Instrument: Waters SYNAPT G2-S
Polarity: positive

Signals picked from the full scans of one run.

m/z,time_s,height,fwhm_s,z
338.981,405,1.0e2,5,-
886.150,406,4.4e2,4,-
197.147,406,2.1e2,8,-
170.150,406,3.3e2,12,-
214.974,406,2.8e2,21,-
187.146,407,1.8e2,3,-
385.082,407,4.0e2,4,-
759.226,407,2.0e2,3,-
139.144,407,2.0e2,6,-
770.118,407,2.0e2,5,-
436.586,407,1.4e2,5,-
886.139,408,3.5e2,4,-
410.036,408,1.2e2,4,-
365.122,408,2.0e2,10,-
256.988,409,3.7e2,4,-
688.153,409,3.1e2,13,-
426.586,410,1.8e2,5,-
137.086,410,1.6e2,3,-
542.177,411,2.2e2,11,-
403.552,411,1.8e2,4,-
159.080,411,3.1e2,11,-
344.600,411,2.6e2,6,-
187.166,411,2.5e2,10,-
219.078,411,2.0e2,14,-
366.156,412,2.7e2,4,-
102.989,412,2.6e2,17,-
122.080,412,1.4e2,7,-
142.056,413,2.2e2,13,-
197.149,413,1.4e2,6,-
161.117,413,1.4e2,6,-
518.203,413,3.7e2,11,-
149.044,414,2.2e2,14,-
195.142,414,1.8e2,14,-
172.965,416,2.8e2,5,-
312.245,416,1.9e2,5,-
179.140,416,1.7e2,9,-
673.226,416,2.1e2,11,-
214.976,417,3.4e2,12,-
138.076,417,1.8e2,11,-
577.235,418,2.9e2,5,-
204.106,418,2.9e2,14,-
158.033,418,1.7e2,10,-
886.145,419,3.4e2,5,-
1138.296,419,3.3e2,2,-
241.006,419,2.3e2,5,-
459.290,419,3.1e2,8,-
365.119,419,3.0e2,13,-
688.146,420,2.3e2,5,-
98.011,420,1.5e2,11,-
403.550,422,3.0e2,2,-
673.224,422,1.2e2,5,-
182.175,423,1.6e2,6,-
275.069,423,3.7e2,3,-
341.110,425,2.2e2,14,-
177.148,425,2.0e2,11,-
366.155,425,3.0e2,5,-
199.201,425,1.9e2,10,-
365.117,426,3.6e2,3,-
183.134,426,2.4e2,8,-
158.034,428,3.3e2,7,-
415.225,429,2.4e2,5,-
521.341,431,1.7e2,3,-
441.218,431,3.7e2,6,-
275.067,432,4.0e2,8,-
542.177,432,1.5e2,4,-
742.028,432,1.5e2,4,-
170.149,432,2.6e2,8,-
520.343,433,2.4e2,8,-
125.047,433,2.3e2,16,-
409.131,433,1.7e2,10,-
128.974,435,3.1e2,16,-
688.150,436,2.7e2,10,-
461.623,436,2.2e2,3,-
252.177,437,3.4e2,4,-
199.202,437,1.2e2,5,-
673.220,438,1.8e2,5,-
413.207,439,3.2e2,7,-
518.201,439,3.0e2,7,-
922.204,439,2.4e2,9,-
168.089,442,1.1e2,4,-
385.079,442,3.3e2,12,-
197.149,442,2.0e2,7,-
187.165,442,1.9e2,12,-
866.177,443,2.9e2,6,-
157.063,443,2.5e2,8,-
149.045,443,2.5e2,23,-
261.145,443,2.4e2,15,-
517.704,444,4.0e2,5,-
170.151,444,3.3e2,4,-
261.148,444,3.1e2,8,-
341.108,445,1.7e2,3,-
652.402,445,4.0e2,7,-
415.230,445,2.5e2,3,-
199.201,447,1.9e2,4,-
157.064,448,1.8e2,7,-
177.148,448,3.0e2,9,-
696.429,449,3.6e2,8,-
760.220,449,2.9e2,6,-
204.107,449,2.6e2,8,-
608.392,450,2.3e2,3,-
